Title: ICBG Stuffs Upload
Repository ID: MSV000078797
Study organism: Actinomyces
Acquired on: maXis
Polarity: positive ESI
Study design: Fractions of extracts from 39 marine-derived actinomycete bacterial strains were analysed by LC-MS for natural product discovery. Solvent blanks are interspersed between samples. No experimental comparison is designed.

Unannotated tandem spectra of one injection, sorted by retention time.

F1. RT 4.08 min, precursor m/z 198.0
175.0 = 100 | 121.0 = 72 | 139.0 = 57 | 177.0 = 54 |
139.0 = 44 | 159.0 = 31 | 52.5 = 29 | 157.0 = 27 |
125.1 = 25 | 193.0 = 25 | 63.2 = 24 | 180.0 = 24 |
198.0 = 23 | 125.8 = 22 | 141.0 = 22 | 176.0 = 22 |
121.9 = 21 | 49.2 = 21

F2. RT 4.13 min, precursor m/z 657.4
657.4 = 100 | 510.5 = 41 | 445.7 = 39 | 428.9 = 38 |
436.8 = 36 | 581.7 = 35 | 594.7 = 35 | 145.1 = 33 |
392.8 = 32 | 447.3 = 31 | 90.5 = 29 | 549.2 = 27 |
655.7 = 27 | 259.0 = 26 | 329.2 = 24 | 434.9 = 23 |
513.8 = 22 | 640.8 = 21

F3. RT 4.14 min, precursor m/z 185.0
134.0 = 100 | 134.5 = 60 | 125.0 = 54 | 140.9 = 32 |
98.5 = 29 | 146.0 = 29 | 116.0 = 28 | 143.0 = 28 |
89.0 = 26 | 117.0 = 26 | 120.9 = 26 | 55.1 = 25 |
134.9 = 24 | 107.0 = 23 | 156.1 = 23 | 126.0 = 22 |
171.0 = 22 | 139.0 = 22

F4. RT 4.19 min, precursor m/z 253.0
234.9 = 100 | 165.9 = 75 | 208.9 = 52 | 216.9 = 52 |
138.5 = 43 | 155.9 = 41 | 185.9 = 41 | 152.9 = 39 |
186.9 = 39 | 237.0 = 39 | 213.4 = 38 | 155.2 = 36 |
180.9 = 35 | 236.0 = 32 | 46.1 = 31 | 235.0 = 31 |
187.9 = 30 | 194.9 = 30

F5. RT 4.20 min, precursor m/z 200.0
177.0 = 100 | 159.0 = 80 | 157.0 = 73 | 122.9 = 45 |
175.0 = 43 | 139.0 = 32 | 142.0 = 31 | 121.0 = 30 |
165.0 = 30 | 81.8 = 27 | 110.1 = 27 | 99.0 = 26 |
119.0 = 26 | 121.0 = 26 | 74.3 = 25 | 176.0 = 25 |
141.6 = 24 | 154.4 = 24

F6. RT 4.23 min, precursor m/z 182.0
143.0 = 100 | 139.0 = 38 | 134.0 = 33 | 157.0 = 29 |
137.0 = 27 | 175.0 = 25 | 134.9 = 24 | 105.0 = 22 |
125.0 = 22 | 70.7 = 22 | 116.0 = 21 | 157.0 = 18 |
121.0 = 18 | 141.0 = 14 | 151.0 = 9

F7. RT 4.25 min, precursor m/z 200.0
175.0 = 100 | 159.0 = 93 | 157.0 = 88 | 121.0 = 87 |
122.9 = 80 | 141.0 = 55 | 177.0 = 44 | 179.0 = 34 |
125.9 = 33 | 153.0 = 30 | 57.2 = 29 | 121.9 = 29 |
133.1 = 28 | 191.9 = 28 | 169.0 = 26 | 51.1 = 25 |
116.9 = 25 | 134.9 = 25

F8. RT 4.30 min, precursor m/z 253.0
234.9 = 100 | 216.9 = 51 | 198.9 = 46 | 198.9 = 37 |
208.9 = 29 | 204.9 = 25 | 85.3 = 23 | 167.4 = 22 |
79.8 = 22 | 217.4 = 22 | 253.0 = 19 | 139.0 = 19 |
136.3 = 18 | 132.0 = 18 | 117.8 = 17 | 183.9 = 17 |
218.9 = 17 | 253.0 = 17

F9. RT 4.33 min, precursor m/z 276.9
216.9 = 100 | 234.9 = 52 | 198.9 = 43 | 219.0 = 38 |
134.9 = 37 | 212.9 = 36 | 150.8 = 28 | 136.9 = 27 |
200.9 = 26 | 203.1 = 26 | 194.9 = 25 | 234.0 = 24 |
45.9 = 23 | 236.0 = 21 | 239.9 = 20 | 47.4 = 20 |
49.0 = 20 | 212.0 = 20

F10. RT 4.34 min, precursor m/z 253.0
198.9 = 100 | 235.0 = 50 | 216.9 = 37 | 238.9 = 30 |
239.9 = 29 | 88.3 = 28 | 176.0 = 27 | 107.0 = 26 |
153.8 = 26 | 180.9 = 25 | 233.9 = 24 | 163.4 = 24 |
236.0 = 24 | 213.4 = 23 | 233.9 = 22 | 149.9 = 22 |
253.0 = 22 | 110.2 = 21

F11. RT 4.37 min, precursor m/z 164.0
125.0 = 100 | 134.0 = 58 | 134.5 = 34 | 134.1 = 32 |
107.0 = 31 | 164.0 = 29 | 95.5 = 28 | 98.0 = 27 |
124.0 = 27 | 131.0 = 27 | 102.0 = 26 | 89.0 = 25 |
136.9 = 24 | 116.9 = 19 | 153.0 = 16 | 132.6 = 11 |
136.5 = 10 | 95.1 = 9

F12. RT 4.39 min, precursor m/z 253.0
234.9 = 100 | 216.9 = 30 | 253.0 = 26 | 235.9 = 23 |
213.9 = 19 | 105.0 = 18 | 236.3 = 18 | 140.9 = 17 |
147.9 = 16 | 156.9 = 16 | 195.9 = 16 | 98.1 = 15 |
129.3 = 15 | 128.9 = 14 | 191.9 = 14 | 212.9 = 14 |
235.0 = 14 | 133.1 = 14

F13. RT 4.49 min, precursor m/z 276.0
235.0 = 100 | 198.9 = 86 | 216.9 = 66 | 200.9 = 57 |
134.9 = 52 | 199.9 = 47 | 270.9 = 39 | 248.0 = 38 |
198.9 = 37 | 99.6 = 33 | 208.9 = 33 | 65.3 = 31 |
244.9 = 31 | 223.4 = 31 | 116.9 = 30 | 192.0 = 30 |
194.5 = 29 | 186.9 = 29

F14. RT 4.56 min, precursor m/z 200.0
175.0 = 100 | 157.0 = 63 | 141.0 = 56 | 134.9 = 43 |
159.0 = 43 | 139.0 = 35 | 177.0 = 34 | 173.5 = 27 |
70.8 = 26 | 83.6 = 26 | 161.0 = 26 | 179.0 = 24 |
137.1 = 23 | 158.0 = 23 | 167.0 = 22 | 57.3 = 22 |
119.0 = 22 | 120.9 = 22

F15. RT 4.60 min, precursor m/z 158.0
134.0 = 100 | 116.5 = 60 | 104.9 = 52 | 98.0 = 50 |
134.5 = 50 | 139.0 = 48 | 134.9 = 47 | 153.0 = 45 |
143.0 = 44 | 143.5 = 44 | 107.0 = 43 | 116.9 = 42 |
126.0 = 38 | 141.0 = 34 | 59.8 = 33 | 125.0 = 30 |
144.0 = 29 | 85.6 = 24

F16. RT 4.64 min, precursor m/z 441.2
269.1 = 100 | 312.1 = 80 | 270.1 = 76 | 313.1 = 41 |
286.3 = 34 | 113.1 = 31 | 325.8 = 30 | 296.1 = 27 |
317.7 = 25 | 239.6 = 25 | 185.0 = 23 | 283.1 = 23 |
271.1 = 22 | 213.1 = 21 | 189.1 = 20 | 247.4 = 20 |
244.8 = 19 | 154.3 = 19

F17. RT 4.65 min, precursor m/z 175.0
157.0 = 100 | 175.0 = 73 | 159.0 = 59 | 138.9 = 52 |
141.0 = 36 | 89.9 = 35 | 155.0 = 31 | 84.3 = 31 |
164.0 = 31 | 165.0 = 31 | 134.0 = 30 | 168.9 = 29 |
152.9 = 29 | 60.4 = 25 | 99.0 = 24 | 122.9 = 23 |
143.0 = 23 | 74.7 = 23

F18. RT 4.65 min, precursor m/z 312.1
276.9 = 100 | 269.1 = 90 | 294.9 = 68 | 232.9 = 50 |
270.1 = 47 | 286.7 = 40 | 258.9 = 37 | 271.9 = 36 |
163.9 = 35 | 269.1 = 35 | 271.1 = 33 | 278.9 = 33 |
212.1 = 32 | 153.0 = 31 | 184.5 = 30 | 247.9 = 30 |
206.4 = 29 | 255.1 = 29

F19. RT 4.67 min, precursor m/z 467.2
295.1 = 100 | 338.1 = 51 | 296.1 = 25 | 339.1 = 18 |
130.1 = 17 | 308.5 = 16 | 269.1 = 11 | 115.1 = 11 |
178.3 = 11 | 245.3 = 11 | 297.1 = 10 | 195.1 = 10 |
252.9 = 10 | 313.8 = 10 | 275.8 = 10 | 383.1 = 9 |
418.8 = 9 | 126.0 = 9

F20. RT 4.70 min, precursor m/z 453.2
295.1 = 100 | 296.1 = 40 | 338.1 = 21 | 86.7 = 11 |
200.9 = 11 | 324.1 = 11 | 173.0 = 10 | 269.1 = 9 |
365.1 = 9 | 164.3 = 9 | 291.1 = 9 | 143.3 = 9 |
328.9 = 9 | 294.9 = 9 | 395.2 = 9 | 341.9 = 8 |
348.1 = 8 | 270.1 = 8

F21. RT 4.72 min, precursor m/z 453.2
295.1 = 100 | 338.1 = 39 | 296.1 = 28 | 339.1 = 25 |
348.1 = 25 | 269.1 = 22 | 309.1 = 22 | 299.9 = 17 |
341.9 = 16 | 182.7 = 15 | 250.4 = 15 | 258.0 = 14 |
309.1 = 14 | 264.2 = 14 | 335.9 = 14 | 374.3 = 14 |
189.0 = 13 | 352.9 = 13

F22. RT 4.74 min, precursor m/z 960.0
489.2 = 100 | 491.2 = 39 | 179.1 = 34 | 187.1 = 33 |
490.3 = 32 | 492.2 = 32 | 922.0 = 31 | 841.0 = 30 |
766.7 = 29 | 958.0 = 29 | 490.2 = 26 | 729.6 = 25 |
774.6 = 25 | 417.2 = 25 | 860.8 = 22 | 822.6 = 20 |
825.4 = 20 | 862.8 = 19

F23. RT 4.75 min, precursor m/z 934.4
338.1 = 100 | 467.2 = 43 | 130.1 = 21 | 339.1 = 19 |
379.2 = 12 | 468.2 = 12 | 691.9 = 11 | 340.1 = 11 |
318.9 = 10 | 295.1 = 10 | 652.6 = 10 | 470.2 = 10 |
717.2 = 10 | 131.1 = 9 | 306.5 = 9 | 259.0 = 9 |
348.1 = 9 | 174.8 = 9

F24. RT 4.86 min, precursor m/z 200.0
159.0 = 100 | 157.0 = 99 | 139.0 = 84 | 141.0 = 63 |
121.0 = 53 | 158.0 = 42 | 140.1 = 40 | 102.0 = 37 |
121.5 = 37 | 139.0 = 37 | 177.0 = 34 | 136.8 = 34 |
87.3 = 32 | 175.0 = 32 | 139.9 = 31 | 118.7 = 30 |
116.9 = 29 | 122.9 = 29

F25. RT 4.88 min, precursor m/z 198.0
157.0 = 100 | 159.0 = 71 | 175.0 = 70 | 138.9 = 65 |
177.0 = 65 | 158.0 = 56 | 140.0 = 55 | 159.9 = 44 |
46.7 = 39 | 45.4 = 39 | 105.0 = 37 | 70.5 = 35 |
121.0 = 34 | 74.9 = 33 | 149.0 = 33 | 61.9 = 31 |
176.0 = 31 | 86.2 = 31

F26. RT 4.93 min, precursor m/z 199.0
141.0 = 100 | 139.0 = 82 | 159.0 = 79 | 175.0 = 67 |
176.0 = 58 | 157.0 = 36 | 122.8 = 34 | 85.4 = 33 |
136.8 = 33 | 73.7 = 32 | 100.2 = 32 | 142.0 = 31 |
123.0 = 31 | 100.2 = 30 | 193.0 = 30 | 121.0 = 29 |
123.9 = 29 | 159.0 = 29

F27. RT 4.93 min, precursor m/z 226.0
167.0 = 100 | 139.0 = 72 | 95.1 = 68 | 105.0 = 55 |
175.0 = 55 | 147.9 = 49 | 185.0 = 49 | 99.0 = 43 |
200.9 = 42 | 157.0 = 40 | 185.1 = 39 | 138.8 = 38 |
98.8 = 30 | 123.1 = 30 | 186.9 = 25 | 195.0 = 24 |
186.0 = 23 | 52.8 = 19

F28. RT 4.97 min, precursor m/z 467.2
295.1 = 100 | 309.1 = 33 | 317.9 = 31 | 366.2 = 30 |
338.1 = 28 | 339.1 = 28 | 388.9 = 28 | 243.4 = 27 |
298.0 = 27 | 326.8 = 26 | 296.1 = 25 | 429.8 = 25 |
448.9 = 25 | 340.1 = 25 | 314.8 = 24 | 350.9 = 24 |
105.5 = 24 | 142.0 = 24

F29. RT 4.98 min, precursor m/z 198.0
159.0 = 100 | 175.0 = 94 | 157.0 = 82 | 141.0 = 81 |
176.0 = 69 | 121.0 = 61 | 139.0 = 60 | 88.4 = 52 |
64.2 = 47 | 175.0 = 45 | 194.9 = 45 | 174.6 = 43 |
123.0 = 41 | 139.0 = 41 | 171.0 = 41 | 75.6 = 39 |
98.0 = 38 | 149.9 = 38

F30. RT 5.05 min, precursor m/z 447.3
447.3 = 100 | 308.9 = 27 | 392.9 = 27 | 128.0 = 27 |
358.8 = 26 | 353.9 = 25 | 314.8 = 23 | 320.6 = 21 |
335.9 = 20 | 383.1 = 20 | 393.8 = 20 | 315.8 = 19 |
225.1 = 19 | 336.9 = 18 | 363.6 = 18 | 362.6 = 16 |
270.9 = 15 | 386.9 = 15

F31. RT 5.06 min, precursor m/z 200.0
175.0 = 100 | 177.0 = 93 | 141.0 = 67 | 157.0 = 67 |
121.0 = 57 | 139.0 = 56 | 159.0 = 46 | 156.0 = 42 |
124.0 = 39 | 159.0 = 37 | 123.0 = 37 | 123.0 = 32 |
126.1 = 32 | 135.0 = 30 | 142.1 = 29 | 176.0 = 27 |
68.3 = 26 | 107.0 = 25

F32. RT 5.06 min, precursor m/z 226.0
139.0 = 100 | 157.0 = 89 | 99.5 = 63 | 201.0 = 59 |
121.0 = 55 | 133.0 = 55 | 175.0 = 44 | 153.0 = 41 |
185.0 = 41 | 100.1 = 40 | 98.0 = 38 | 153.0 = 38 |
167.9 = 38 | 105.0 = 37 | 143.0 = 37 | 141.0 = 36 |
206.1 = 35 | 144.0 = 34

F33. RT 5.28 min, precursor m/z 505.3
505.3 = 100 | 291.8 = 24 | 185.8 = 20 | 273.9 = 20 |
353.9 = 19 | 401.3 = 18 | 314.9 = 17 | 332.9 = 17 |
364.1 = 17 | 430.5 = 17 | 473.3 = 15 | 328.5 = 15 |
335.8 = 14 | 410.9 = 14 | 362.8 = 14 | 399.3 = 14 |
505.4 = 13 | 316.9 = 13

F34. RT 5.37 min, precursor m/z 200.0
157.0 = 100 | 177.0 = 94 | 139.0 = 65 | 175.0 = 64 |
73.3 = 40 | 134.9 = 38 | 176.0 = 37 | 156.0 = 35 |
45.3 = 34 | 62.2 = 33 | 125.0 = 32 | 57.0 = 31 |
171.0 = 30 | 141.0 = 28 | 98.6 = 27 | 118.0 = 27 |
120.9 = 26 | 161.0 = 26

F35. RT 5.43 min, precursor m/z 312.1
269.1 = 100 | 194.5 = 28 | 268.9 = 24 | 122.9 = 21 |
267.1 = 20 | 167.5 = 20 | 201.1 = 19 | 243.4 = 19 |
118.9 = 19 | 258.9 = 19 | 278.9 = 18 | 296.3 = 18 |
209.9 = 18 | 294.9 = 17 | 202.1 = 17 | 225.1 = 17 |
227.1 = 17 | 268.1 = 17

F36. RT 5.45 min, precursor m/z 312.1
269.1 = 100 | 260.9 = 40 | 276.9 = 32 | 250.9 = 23 |
194.9 = 23 | 192.8 = 22 | 145.0 = 22 | 255.1 = 21 |
301.0 = 21 | 133.9 = 20 | 294.9 = 20 | 308.9 = 20 |
128.4 = 19 | 191.0 = 19 | 195.9 = 19 | 286.9 = 18 |
264.9 = 18 | 275.9 = 18

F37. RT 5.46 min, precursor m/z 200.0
177.0 = 100 | 157.0 = 74 | 175.0 = 66 | 159.0 = 55 |
121.0 = 49 | 122.9 = 45 | 173.0 = 38 | 141.0 = 37 |
66.6 = 31 | 78.6 = 31 | 116.9 = 30 | 139.0 = 30 |
138.1 = 30 | 176.0 = 29 | 175.0 = 28 | 160.9 = 28 |
89.9 = 27 | 120.9 = 27

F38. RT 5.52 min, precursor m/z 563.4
563.4 = 100 | 401.9 = 27 | 353.4 = 21 | 563.4 = 21 |
214.2 = 21 | 153.1 = 20 | 357.2 = 20 | 552.3 = 20 |
173.1 = 19 | 179.8 = 17 | 425.2 = 16 | 456.8 = 16 |
358.0 = 15 | 288.2 = 15 | 364.2 = 14 | 335.9 = 14 |
380.9 = 14 | 563.2 = 14

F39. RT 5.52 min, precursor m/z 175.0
175.0 = 100 | 134.9 = 38 | 139.0 = 37 | 121.9 = 36 |
122.0 = 36 | 143.0 = 33 | 46.5 = 32 | 120.9 = 32 |
143.1 = 29 | 68.1 = 28 | 132.0 = 27 | 157.0 = 26 |
134.0 = 22 | 121.0 = 19 | 160.9 = 16 | 47.1 = 14 |
123.0 = 14 | 106.3 = 7

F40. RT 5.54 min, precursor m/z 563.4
563.4 = 100 | 481.2 = 18 | 559.3 = 17 | 177.1 = 17 |
226.1 = 17 | 336.8 = 16 | 450.0 = 15 | 291.1 = 14 |
322.8 = 14 | 563.5 = 14 | 144.9 = 13 | 473.2 = 13 |
506.3 = 13 | 313.1 = 12 | 403.9 = 12 | 392.3 = 12 |
410.8 = 11 | 354.9 = 11

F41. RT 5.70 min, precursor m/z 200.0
175.0 = 100 | 159.0 = 78 | 138.9 = 54 | 177.0 = 53 |
142.5 = 44 | 97.6 = 37 | 164.9 = 35 | 122.0 = 31 |
130.0 = 30 | 104.8 = 29 | 153.0 = 29 | 157.0 = 29 |
169.1 = 29 | 177.0 = 29 | 151.9 = 28 | 143.9 = 28 |
107.0 = 27 | 142.0 = 27

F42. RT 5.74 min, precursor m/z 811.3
425.1 = 100 | 426.1 = 27 | 427.1 = 13 | 428.1 = 3 |
112.0 = 3 | 206.3 = 3 | 173.0 = 3 | 212.9 = 3 |
218.5 = 3 | 280.9 = 3 | 685.2 = 2 | 237.8 = 2 |
300.3 = 2 | 409.2 = 2 | 616.3 = 2 | 385.8 = 2 |
410.2 = 2 | 425.2 = 2

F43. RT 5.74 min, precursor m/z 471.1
185.0 = 100 | 125.0 = 53 | 111.9 = 40 | 425.1 = 40 |
427.5 = 40 | 220.0 = 39 | 275.1 = 39 | 99.0 = 37 |
351.1 = 37 | 153.0 = 36 | 245.0 = 36 | 371.1 = 36 |
117.0 = 34 | 320.8 = 32 | 106.7 = 31 | 156.0 = 30 |
214.9 = 30 | 352.1 = 30

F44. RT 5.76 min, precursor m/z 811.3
425.1 = 100 | 426.1 = 43 | 427.1 = 18 | 425.2 = 9 |
551.5 = 7 | 284.9 = 6 | 409.8 = 6 | 388.0 = 5 |
284.6 = 5 | 552.5 = 5 | 95.1 = 5 | 507.8 = 5 |
243.9 = 5 | 139.4 = 4 | 241.0 = 4 | 248.4 = 4 |
416.1 = 4 | 238.3 = 4

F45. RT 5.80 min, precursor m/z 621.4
621.4 = 100 | 577.3 = 34 | 409.2 = 28 | 161.9 = 28 |
310.2 = 26 | 621.3 = 24 | 265.1 = 24 | 288.1 = 24 |
471.2 = 22 | 565.1 = 22 | 235.1 = 22 | 498.3 = 22 |
386.8 = 21 | 621.5 = 21 | 447.3 = 20 | 133.0 = 20 |
337.2 = 20 | 454.9 = 20

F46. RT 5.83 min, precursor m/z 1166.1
245.1 = 100 | 245.1 = 37 | 224.1 = 32 | 327.0 = 31 |
229.7 = 30 | 843.0 = 26 | 357.9 = 25 | 890.1 = 25 |
131.5 = 23 | 247.1 = 23 | 892.6 = 21 | 1036.0 = 21 |
246.1 = 20 | 148.5 = 20 | 246.6 = 17 | 1096.5 = 17 |
969.6 = 16 | 994.6 = 16

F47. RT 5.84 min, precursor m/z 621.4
621.4 = 100 | 283.2 = 40 | 477.5 = 40 | 140.0 = 39 |
470.8 = 35 | 599.3 = 35 | 308.9 = 34 | 619.4 = 34 |
573.1 = 33 | 420.3 = 32 | 525.0 = 30 | 98.1 = 29 |
618.7 = 29 | 537.8 = 28 | 560.9 = 27 | 595.4 = 27 |
364.8 = 26 | 574.1 = 26

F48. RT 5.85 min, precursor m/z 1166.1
245.1 = 100 | 243.1 = 43 | 246.1 = 21 | 784.1 = 21 |
982.9 = 20 | 247.1 = 18 | 251.1 = 18 | 984.6 = 18 |
449.3 = 17 | 171.0 = 17 | 108.4 = 16 | 543.8 = 14 |
249.1 = 14 | 243.1 = 13 | 904.8 = 13 | 943.9 = 12 |
944.0 = 12 | 245.1 = 11

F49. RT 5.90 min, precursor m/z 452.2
364.1 = 100 | 321.1 = 100 | 452.2 = 84 | 409.2 = 50 |
365.1 = 47 | 394.1 = 46 | 268.1 = 40 | 394.1 = 39 |
295.1 = 38 | 322.1 = 37 | 351.1 = 32 | 92.6 = 31 |
336.1 = 31 | 315.1 = 27 | 84.6 = 26 | 120.6 = 26 |
269.1 = 26 | 245.1 = 25

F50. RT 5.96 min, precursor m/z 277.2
198.9 = 100 | 171.0 = 47 | 214.9 = 47 | 136.4 = 44 |
234.0 = 44 | 194.9 = 42 | 249.1 = 40 | 193.0 = 40 |
253.0 = 40 | 168.8 = 39 | 183.9 = 39 | 222.1 = 38 |
81.0 = 37 | 116.9 = 37 | 235.0 = 37 | 268.9 = 37 |
160.9 = 36 | 236.0 = 36

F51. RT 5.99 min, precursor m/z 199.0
139.0 = 100 | 157.0 = 43 | 175.0 = 34 | 159.0 = 33 |
95.1 = 27 | 98.5 = 27 | 160.9 = 26 | 159.0 = 25 |
194.0 = 25 | 116.9 = 25 | 121.0 = 24 | 176.0 = 24 |
62.9 = 23 | 92.0 = 23 | 93.1 = 22 | 193.0 = 22 |
123.0 = 22 | 140.0 = 22

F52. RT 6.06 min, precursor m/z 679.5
679.5 = 100 | 159.0 = 42 | 109.6 = 38 | 332.9 = 37 |
679.2 = 37 | 289.2 = 35 | 566.7 = 35 | 590.8 = 33 |
187.5 = 31 | 245.1 = 30 | 560.2 = 30 | 306.9 = 28 |
528.8 = 28 | 459.6 = 27 | 360.9 = 26 | 588.7 = 26 |
433.4 = 25 | 502.7 = 25

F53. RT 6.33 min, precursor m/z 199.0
157.0 = 100 | 158.0 = 89 | 139.0 = 56 | 175.0 = 41 |
193.0 = 39 | 175.7 = 38 | 141.0 = 38 | 158.9 = 35 |
107.0 = 33 | 140.0 = 32 | 123.0 = 31 | 177.0 = 28 |
48.0 = 28 | 122.0 = 28 | 66.8 = 24 | 88.9 = 22 |
148.9 = 19 | 115.1 = 19

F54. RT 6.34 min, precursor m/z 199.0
157.0 = 100 | 138.9 = 79 | 175.0 = 49 | 176.0 = 36 |
158.0 = 35 | 47.0 = 34 | 177.0 = 34 | 168.9 = 33 |
123.0 = 32 | 160.9 = 32 | 141.0 = 32 | 174.0 = 32 |
100.9 = 29 | 168.0 = 29 | 196.0 = 29 | 198.9 = 29 |
67.5 = 27 | 87.9 = 27

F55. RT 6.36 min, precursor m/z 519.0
519.3 = 100 | 475.2 = 65 | 331.0 = 54 | 406.8 = 53 |
378.9 = 52 | 385.9 = 50 | 202.1 = 48 | 321.9 = 48 |
349.2 = 47 | 442.2 = 46 | 454.0 = 45 | 517.3 = 43 |
308.9 = 42 | 364.1 = 42 | 507.9 = 41 | 328.9 = 40 |
229.9 = 39 | 460.3 = 36

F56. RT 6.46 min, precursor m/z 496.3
184.1 = 100 | 104.1 = 30 | 313.3 = 15 | 166.1 = 13 |
185.1 = 13 | 496.3 = 10 | 105.0 = 9 | 74.4 = 8 |
133.8 = 8 | 158.9 = 8 | 174.1 = 8 | 115.3 = 8 |
258.1 = 8 | 101.2 = 8 | 321.4 = 8 | 156.0 = 7 |
184.0 = 7 | 478.3 = 7

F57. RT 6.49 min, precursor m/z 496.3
184.1 = 100 | 125.0 = 34 | 104.1 = 34 | 166.1 = 29 |
311.0 = 23 | 166.1 = 20 | 106.3 = 17 | 258.1 = 16 |
157.0 = 16 | 184.0 = 16 | 105.1 = 16 | 220.2 = 14 |
166.1 = 13 | 219.1 = 13 | 314.3 = 13 | 182.9 = 12 |
51.8 = 12 | 344.3 = 12

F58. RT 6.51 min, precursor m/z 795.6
795.5 = 100 | 432.3 = 35 | 793.6 = 28 | 552.5 = 27 |
619.2 = 27 | 590.8 = 25 | 214.9 = 23 | 500.8 = 22 |
582.7 = 22 | 285.8 = 21 | 623.0 = 21 | 331.1 = 20 |
648.2 = 20 | 674.7 = 20 | 664.8 = 18 | 754.7 = 18 |
660.7 = 16 | 434.8 = 15

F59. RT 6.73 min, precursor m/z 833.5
283.0 = 100 | 551.5 = 42 | 184.1 = 29 | 109.1 = 29 |
490.9 = 28 | 496.9 = 28 | 573.5 = 27 | 193.1 = 25 |
775.9 = 25 | 283.1 = 22 | 343.1 = 22 | 831.5 = 22 |
500.8 = 21 | 833.5 = 21 | 294.9 = 20 | 277.1 = 20 |
285.9 = 20 | 130.0 = 19

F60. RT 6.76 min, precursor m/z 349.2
136.1 = 100 | 142.9 = 43 | 124.1 = 42 | 219.1 = 42 |
81.1 = 40 | 79.3 = 39 | 347.2 = 39 | 240.9 = 34 |
75.4 = 33 | 138.0 = 28 | 270.9 = 27 | 163.0 = 25 |
66.0 = 23 | 289.2 = 22 | 106.4 = 20 | 136.1 = 16 |
257.4 = 16

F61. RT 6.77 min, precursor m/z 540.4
340.3 = 100 | 283.3 = 63 | 341.3 = 27 | 284.3 = 18 |
248.9 = 16 | 277.1 = 16 | 540.3 = 16 | 153.0 = 15 |
300.9 = 15 | 538.3 = 15 | 102.1 = 14 | 102.1 = 14 |
103.1 = 14 | 95.0 = 14 | 123.1 = 13 | 210.9 = 13 |
332.9 = 13 | 59.9 = 12

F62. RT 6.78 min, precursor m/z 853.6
853.6 = 100 | 422.1 = 51 | 548.2 = 39 | 520.2 = 39 |
734.7 = 38 | 516.1 = 36 | 555.7 = 36 | 123.0 = 35 |
743.8 = 34 | 420.0 = 32 | 808.0 = 32 | 600.7 = 31 |
693.8 = 31 | 592.9 = 30 | 328.2 = 29 | 358.8 = 28 |
731.0 = 27 | 227.0 = 26

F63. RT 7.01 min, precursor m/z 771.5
771.5 = 100 | 263.2 = 16 | 581.8 = 15 | 648.7 = 15 |
552.8 = 15 | 342.2 = 14 | 771.3 = 14 | 544.3 = 14 |
589.9 = 14 | 156.1 = 13 | 209.1 = 13 | 485.2 = 13 |
669.7 = 13 | 579.3 = 12 | 729.4 = 11 | 159.0 = 11 |
503.8 = 11 | 679.4 = 11

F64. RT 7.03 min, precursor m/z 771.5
771.5 = 100 | 319.2 = 19 | 159.0 = 19 | 771.6 = 18 |
226.9 = 18 | 495.8 = 18 | 244.1 = 17 | 422.6 = 17 |
429.6 = 17 | 464.7 = 16 | 746.3 = 16 | 753.6 = 16 |
601.3 = 15 | 487.2 = 15 | 669.5 = 15 | 634.7 = 14 |
163.9 = 14 | 712.8 = 14

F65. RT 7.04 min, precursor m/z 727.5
727.5 = 100 | 727.5 = 23 | 195.0 = 16 | 397.7 = 15 |
516.7 = 14 | 564.2 = 13 | 585.5 = 13 | 303.2 = 12 |
390.2 = 12 | 295.1 = 11 | 306.7 = 11 | 597.7 = 11 |
578.8 = 11 | 463.2 = 10 | 553.8 = 10 | 293.1 = 10 |
301.5 = 10 | 382.4 = 10

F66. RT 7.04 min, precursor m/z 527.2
184.1 = 100 | 391.6 = 51 | 364.2 = 39 | 341.3 = 36 |
232.1 = 33 | 308.2 = 33 | 415.2 = 31 | 527.3 = 31 |
348.9 = 30 | 520.8 = 30 | 185.1 = 28 | 449.3 = 28 |
467.3 = 28 | 258.1 = 27 | 375.3 = 27 | 524.4 = 27 |
227.2 = 27 | 525.4 = 26

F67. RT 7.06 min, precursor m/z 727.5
727.5 = 100 | 641.4 = 17 | 461.1 = 15 | 375.3 = 15 |
157.1 = 13 | 552.8 = 13 | 727.3 = 12 | 170.1 = 12 |
725.4 = 12 | 643.3 = 12 | 306.1 = 11 | 509.2 = 11 |
679.7 = 11 | 171.1 = 11 | 500.8 = 11 | 241.1 = 11 |
632.8 = 11 | 236.6 = 11

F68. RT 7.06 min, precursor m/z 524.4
184.1 = 100 | 125.0 = 34 | 104.1 = 30 | 166.1 = 29 |
131.5 = 23 | 181.0 = 23 | 106.8 = 20 | 109.1 = 19 |
135.1 = 19 | 79.4 = 18 | 385.2 = 18 | 126.0 = 18 |
185.1 = 18 | 62.6 = 16 | 184.0 = 16 | 521.4 = 16 |
113.4 = 16 | 107.1 = 15

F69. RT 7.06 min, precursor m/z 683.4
683.4 = 100 | 597.3 = 19 | 243.1 = 13 | 406.3 = 12 |
435.2 = 12 | 565.2 = 12 | 571.8 = 12 | 598.3 = 12 |
315.2 = 11 | 536.6 = 11 | 436.9 = 11 | 618.2 = 11 |
667.2 = 11 | 169.8 = 10 | 317.9 = 10 | 611.4 = 10 |
142.1 = 10 | 679.9 = 10

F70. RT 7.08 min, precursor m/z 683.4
683.4 = 100 | 598.3 = 19 | 135.0 = 16 | 313.2 = 14 |
484.8 = 13 | 369.1 = 12 | 611.3 = 12 | 50.3 = 12 |
528.9 = 12 | 322.9 = 11 | 558.3 = 11 | 681.4 = 11 |
159.0 = 11 | 227.1 = 11 | 259.1 = 11 | 200.1 = 11 |
295.1 = 11 | 315.2 = 11

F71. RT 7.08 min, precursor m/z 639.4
639.4 = 100 | 598.6 = 15 | 112.0 = 14 | 514.2 = 14 |
368.9 = 13 | 214.1 = 13 | 579.4 = 13 | 456.3 = 13 |
553.3 = 12 | 601.7 = 12 | 154.6 = 12 | 171.1 = 12 |
362.9 = 12 | 327.6 = 11 | 365.2 = 11 | 371.9 = 11 |
277.2 = 11 | 396.4 = 11

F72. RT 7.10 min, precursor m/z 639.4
639.4 = 100 | 553.3 = 12 | 255.2 = 11 | 401.2 = 11 |
184.1 = 11 | 220.1 = 10 | 598.4 = 10 | 200.1 = 10 |
334.2 = 9 | 215.1 = 9 | 361.2 = 9 | 292.9 = 9 |
639.8 = 9 | 443.8 = 9 | 183.1 = 8 | 460.8 = 8 |
115.2 = 8 | 262.9 = 8

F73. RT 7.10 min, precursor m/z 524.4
184.1 = 100 | 521.3 = 28 | 372.2 = 23 | 265.1 = 23 |
109.1 = 22 | 179.1 = 22 | 352.2 = 22 | 381.3 = 22 |
391.2 = 21 | 317.2 = 21 | 283.2 = 20 | 340.8 = 20 |
522.3 = 20 | 522.4 = 19 | 323.8 = 18 | 265.0 = 18 |
340.0 = 17 | 390.9 = 16

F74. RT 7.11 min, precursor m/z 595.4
595.4 = 100 | 141.6 = 22 | 375.2 = 16 | 509.2 = 16 |
332.2 = 16 | 354.2 = 16 | 175.1 = 15 | 239.0 = 15 |
293.2 = 15 | 331.2 = 15 | 537.4 = 15 | 186.1 = 14 |
155.1 = 14 | 434.4 = 14 | 283.2 = 14 | 214.1 = 13 |
247.2 = 13 | 231.1 = 13
